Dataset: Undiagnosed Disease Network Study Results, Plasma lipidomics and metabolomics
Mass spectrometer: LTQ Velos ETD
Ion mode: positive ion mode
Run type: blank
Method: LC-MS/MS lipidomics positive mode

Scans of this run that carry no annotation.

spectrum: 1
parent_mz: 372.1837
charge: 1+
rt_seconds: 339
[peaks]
372.183,100
186.059,2
330.847,1
115.094,1

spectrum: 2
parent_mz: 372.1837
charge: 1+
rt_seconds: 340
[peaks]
372.178,100
354.172,86
355.199,82
329.925,30
260.009,29
186.153,27
356.164,21
127.082,20
313.117,17
286.731,13
314.132,12
269.258,9
356.898,9
311.265,8
283.817,8
249.114,8
147.049,8
242.225,7
287.761,7
254.310,7
312.151,6
270.959,6
263.252,6
219.087,6
201.223,6
328.177,6
235.819,5
337.045,5
180.901,5
207.118,5
171.002,5
218.266,5
347.881,5
263.920,5
248.173,4
326.164,4

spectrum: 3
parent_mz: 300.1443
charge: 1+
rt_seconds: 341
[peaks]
283.136,100
282.146,69
168.106,13
254.084,12
185.030,11
167.024,10
182.084,8
259.301,8
92.953,8
94.047,8
240.044,8
209.946,8
117.990,7
198.108,7
225.044,7
181.108,5
200.101,5
242.176,5
152.108,5
209.050,4
136.936,3
256.171,3

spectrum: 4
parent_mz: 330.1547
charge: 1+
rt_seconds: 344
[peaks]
207.024,100
268.287,64
313.132,32
185.926,22
312.214,15
269.239,15
272.092,13
258.107,9
311.314,7
165.138,7
145.097,7
187.077,7
123.989,6
253.220,6
320.826,6
288.743,5
169.050,4
295.084,4
270.248,4
213.152,4
256.306,3
302.849,3
200.046,3
123.031,3

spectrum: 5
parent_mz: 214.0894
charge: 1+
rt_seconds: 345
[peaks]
197.079,100
196.063,77
172.186,53
178.998,35
153.134,24
186.135,22
114.097,18
157.011,14
138.062,12
172.974,10
140.061,8
154.104,8
168.113,6
212.151,6
171.152,6
122.001,5
204.952,4
113.024,4
146.122,4
127.099,3

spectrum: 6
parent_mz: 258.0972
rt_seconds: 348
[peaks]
241.162,100
240.285,86
216.105,17
199.066,16
111.079,15
122.933,11
168.932,11
142.072,9
197.895,9
212.206,9
223.062,9
145.140,8
170.142,8
222.152,7
100.075,7
193.977,7
121.101,7
181.935,6
184.027,5
217.131,5
200.201,5
185.129,4
194.898,4
229.122,4
201.174,3
73.083,3
183.051,3

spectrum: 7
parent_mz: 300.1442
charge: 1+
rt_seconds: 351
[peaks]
283.173,100
282.230,77
240.048,28
242.291,20
164.913,18
228.114,16
123.956,15
215.126,13
226.227,11
243.818,10
265.191,9
128.109,9
236.946,8
254.117,6
199.126,6
108.999,6
148.077,5
268.143,5
200.241,4
261.910,4
149.133,4

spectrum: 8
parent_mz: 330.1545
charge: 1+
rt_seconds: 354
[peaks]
207.081,100
268.235,63
269.233,21
185.964,21
312.261,19
313.114,16
145.030,13
187.059,7
258.210,7
271.093,6
311.276,6
165.116,6
272.164,5
266.989,5
164.215,4
251.951,4
253.270,3
180.174,3
245.113,3
295.309,3

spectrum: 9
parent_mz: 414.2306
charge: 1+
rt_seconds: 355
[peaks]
357.108,100
397.210,69
396.305,51
405.836,45
301.064,43
395.380,26
328.810,22
374.053,20
354.198,19
350.722,18
128.906,15
302.163,13
379.240,13
378.179,12
399.129,12
326.893,11
316.156,11
355.194,11
255.228,11
349.097,10
295.210,10
262.209,10
277.970,10
222.002,10
325.073,8
329.965,8
123.016,8
370.333,8
213.131,8
394.704,8
344.839,8
367.963,8
189.126,7
171.014,7
240.202,7
369.119,7

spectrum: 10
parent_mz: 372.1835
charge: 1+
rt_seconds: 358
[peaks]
372.187,100
355.178,48
356.051,29
354.171,25
260.075,14
312.078,10
314.269,9
268.193,9
329.803,8
313.161,7
353.408,7
356.902,7
249.237,7
255.195,6
337.189,6
309.168,6
186.086,6
269.262,6
134.071,6
315.124,5
129.069,5
231.208,5
206.185,5
123.016,5
165.102,5
159.120,4
289.329,4
88.073,4
345.060,4
211.215,4
309.917,4
137.093,3
328.310,3
286.996,3
271.018,3
163.164,3

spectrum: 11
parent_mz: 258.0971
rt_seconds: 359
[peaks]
241.090,100
240.207,45
158.024,13
197.915,13
198.947,13
139.040,8
217.005,7
210.118,7
213.245,5
150.094,5
175.190,5
223.268,5
186.038,5
163.102,4
226.089,3
125.114,3
190.057,3
138.106,3

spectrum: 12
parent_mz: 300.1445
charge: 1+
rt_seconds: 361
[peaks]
283.210,100
281.988,47
239.979,35
168.056,20
236.121,16
242.081,12
199.089,12
256.157,11
253.166,10
181.186,10
284.112,9
210.087,9
215.113,9
125.021,8
225.073,7
241.092,7
264.985,7
272.164,6
257.997,6
170.113,5
238.047,5
259.106,5
102.057,5
239.157,5
159.048,5
226.243,5
114.085,5
143.980,4
105.928,3

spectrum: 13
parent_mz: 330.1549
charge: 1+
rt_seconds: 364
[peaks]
207.098,100
268.216,42
313.127,21
186.029,20
269.158,16
312.301,14
272.105,11
253.132,6
295.228,5
270.185,4
165.122,4
311.231,4
258.185,4
216.194,4
145.006,4
288.105,3

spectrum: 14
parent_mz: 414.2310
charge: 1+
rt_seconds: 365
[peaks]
357.080,100
397.161,85
396.230,38
301.031,24
379.187,23
329.020,20
395.286,18
271.015,18
405.449,13
356.065,12
123.076,11
283.240,11
355.033,11
185.105,10
302.032,10
354.052,9
369.264,9
284.203,8
341.011,8
329.895,8
350.991,8
378.088,7
315.980,7
320.084,6
174.972,6
372.105,6
406.203,6
136.002,6
238.099,6
371.111,5
270.127,5
252.983,5
249.048,5
255.272,5
370.429,5
182.166,5

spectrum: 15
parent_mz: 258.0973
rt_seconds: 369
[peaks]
241.113,100
240.267,40
223.136,20
197.995,20
181.121,20
185.941,15
216.043,10
201.113,10
218.167,9
230.287,8
194.115,7
239.119,7
171.099,7
183.090,6
197.101,5
125.028,5
114.049,4
226.117,4
108.972,3
161.111,3
184.112,3
95.012,3

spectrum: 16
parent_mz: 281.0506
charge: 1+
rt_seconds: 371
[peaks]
263.143,100
207.247,34
205.222,19
221.147,16
245.135,13
208.976,12
149.812,11
264.157,11
265.256,10
223.200,10
125.051,7
266.239,7
169.151,6
183.080,6
267.095,6
193.140,6
148.968,6
249.138,4
151.049,4
85.105,4
163.050,3

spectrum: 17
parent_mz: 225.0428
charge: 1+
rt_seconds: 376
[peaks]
209.029,100
211.008,18
125.071,6
105.033,4
184.963,4
207.151,3
166.958,3

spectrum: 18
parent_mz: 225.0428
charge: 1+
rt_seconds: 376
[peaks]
209.011,100
207.176,35
211.010,26
165.036,7
184.135,6
179.187,5

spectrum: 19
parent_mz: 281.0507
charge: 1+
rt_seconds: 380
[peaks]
207.044,100
235.151,36
206.227,35
245.120,24
265.028,22
149.119,16
267.016,14
266.050,13
221.179,13
227.179,12
223.209,10
149.922,10
225.178,9
182.868,9
119.041,8
268.983,8
201.173,8
133.095,7
262.189,5
104.952,3

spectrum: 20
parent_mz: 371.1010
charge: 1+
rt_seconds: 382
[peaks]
285.010,100
355.070,88
266.999,52
281.051,10
299.062,6
149.045,6
268.978,4
339.039,4

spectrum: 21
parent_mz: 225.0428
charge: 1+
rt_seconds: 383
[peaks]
209.029,100
211.008,19
207.031,3

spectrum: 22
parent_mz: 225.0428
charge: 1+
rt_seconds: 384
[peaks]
208.963,100
210.982,19
207.176,8
124.042,3

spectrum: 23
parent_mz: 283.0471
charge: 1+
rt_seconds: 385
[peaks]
267.079,100
265.178,90
194.945,40
268.169,29
123.088,26
209.094,23
204.934,22
185.185,16
268.951,8
141.042,7
105.005,6
251.258,6
237.169,5
89.027,5
228.926,4
97.015,4
169.128,4
86.090,4

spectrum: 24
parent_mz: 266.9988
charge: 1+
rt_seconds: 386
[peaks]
183.092,100
129.073,56
145.104,36
227.926,35
249.985,31
250.974,24
237.922,23
122.061,18

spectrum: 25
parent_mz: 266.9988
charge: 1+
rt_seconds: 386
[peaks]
249.116,100
176.076,59
169.077,40
208.948,28
193.101,27
211.055,26
231.199,25
207.047,24
151.075,18
137.110,18
123.106,17
128.986,16
206.097,16
130.049,15
203.177,14
179.111,14
191.157,14
221.170,13
124.133,13
138.997,12
250.174,12
161.082,11
122.018,9
147.109,9
235.209,9
195.121,7
175.188,7
225.098,7
109.017,7
101.101,7
224.148,6
134.859,6
133.009,6
177.989,6
204.232,6
72.999,6

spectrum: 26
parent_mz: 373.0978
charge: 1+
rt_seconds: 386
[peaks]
357.068,100
287.007,95
268.996,42
285.009,24
286.010,12
266.999,9
267.999,8
301.059,6
283.048,6
341.035,4
212.081,3

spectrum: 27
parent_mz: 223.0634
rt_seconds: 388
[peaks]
206.984,100
208.976,23

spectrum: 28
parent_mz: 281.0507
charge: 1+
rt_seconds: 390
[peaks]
207.051,100
263.182,99
206.091,82
204.960,67
151.106,59
235.138,40
239.299,14
237.274,13
153.141,11
167.989,11
220.830,7
264.005,6
269.790,6
148.952,5
192.894,4

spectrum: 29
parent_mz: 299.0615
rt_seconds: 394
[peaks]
282.972,100
281.120,29
253.211,11
199.021,9
239.153,7
263.139,7
175.069,6
240.956,5
199.889,4
143.131,4
210.995,3
177.026,3
208.909,3

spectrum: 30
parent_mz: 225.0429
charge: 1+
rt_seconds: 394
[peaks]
209.029,100
166.959,28
125.071,24
207.151,19
211.006,19
124.086,17
212.011,16
202.015,15
105.033,14
100.113,13
165.055,13
184.004,13
164.930,12
179.106,12
177.913,10

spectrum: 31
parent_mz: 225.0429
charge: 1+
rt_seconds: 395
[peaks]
207.033,100
208.999,47
197.137,16
165.053,15
183.131,15
179.125,13
137.013,12
211.016,11
183.958,11
161.146,10
109.131,7
127.075,7
113.010,6
125.011,6
151.062,5
124.005,4
123.086,4
165.924,3
149.070,3

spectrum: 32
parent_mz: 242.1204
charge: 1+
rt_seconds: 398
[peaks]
223.816,100
182.038,94
225.084,70
200.047,51
183.082,30
196.168,26
120.144,22
169.020,18
143.925,14
142.146,14
205.083,14
214.270,13
164.170,10
109.143,7
154.192,7
186.225,7
96.983,6
149.121,6
65.967,6
213.022,6
111.018,6
169.912,5
157.113,5
160.884,4
195.127,4
179.972,4
165.136,4
98.135,4
167.082,3
215.198,3

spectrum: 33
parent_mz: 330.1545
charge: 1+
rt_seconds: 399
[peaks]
268.263,100
207.041,90
185.995,32
313.021,29
269.226,25
330.152,18
312.118,12
272.085,8
270.195,8
254.186,8
144.931,8
271.084,7
253.092,6
256.179,5
169.080,5
295.176,5
186.999,4
257.980,4
73.049,4
206.256,3
284.172,3
283.216,3
213.059,3

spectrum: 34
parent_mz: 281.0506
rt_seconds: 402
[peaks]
281.051,100
150.027,1
231.924,1
151.028,1

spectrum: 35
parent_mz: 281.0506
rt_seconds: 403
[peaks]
263.227,100
207.070,71
205.156,23
235.242,22
205.992,22
149.981,22
221.203,19
245.177,16
151.019,15
149.107,13
239.138,9
217.076,7
165.123,6
169.076,6
193.071,6
264.278,5
253.151,5
223.089,4
112.974,4
179.102,4
171.125,4
181.104,3
249.101,3

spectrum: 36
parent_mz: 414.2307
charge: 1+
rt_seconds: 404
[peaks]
396.206,100
397.199,99
357.129,78
301.135,53
326.833,44
395.313,24
379.254,18
354.271,17
350.931,14
329.050,12
195.233,12
356.300,11
302.194,10
171.031,8
397.826,8
123.125,8
372.272,7
155.010,7
239.172,7
355.218,7
371.083,7
255.181,6
294.104,6
314.197,6
342.243,6
256.236,6
283.202,6
370.120,5
251.207,5
300.100,5
406.264,5
224.213,5
368.088,5
231.189,5
282.226,4
373.368,4

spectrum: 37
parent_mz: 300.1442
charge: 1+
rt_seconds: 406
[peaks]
283.211,100
282.079,25
137.113,16
240.292,15
155.960,12
107.931,7
200.052,7
168.102,5
213.253,4
138.003,4
265.124,4
169.117,3

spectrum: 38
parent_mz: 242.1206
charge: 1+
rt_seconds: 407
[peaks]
224.044,100
181.988,45
225.111,44
200.076,25
182.894,19
180.890,16
114.145,12
214.154,11
197.116,10
154.137,9
202.035,8
199.192,8
200.856,8
123.135,7
157.982,7
113.081,5
168.032,5
128.113,5
80.984,4
206.195,4
160.022,4
205.216,4
169.015,3
117.113,3
214.959,3

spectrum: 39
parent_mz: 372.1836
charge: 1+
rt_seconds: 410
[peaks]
355.997,100
355.140,27
354.180,14
314.079,6
259.153,6
249.193,5
295.217,4
186.089,4
309.021,4
327.194,4
240.215,3
330.100,3

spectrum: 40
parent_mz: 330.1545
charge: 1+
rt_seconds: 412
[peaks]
268.194,100
207.032,75
313.087,33
269.250,30
186.024,24
312.119,18
267.084,6
258.121,6
123.868,6
272.108,5
271.115,5
295.056,5
284.196,5
254.132,5
270.168,4
315.232,4
145.027,4
169.090,4
136.959,4
322.099,4
255.135,4
164.129,4
100.952,3
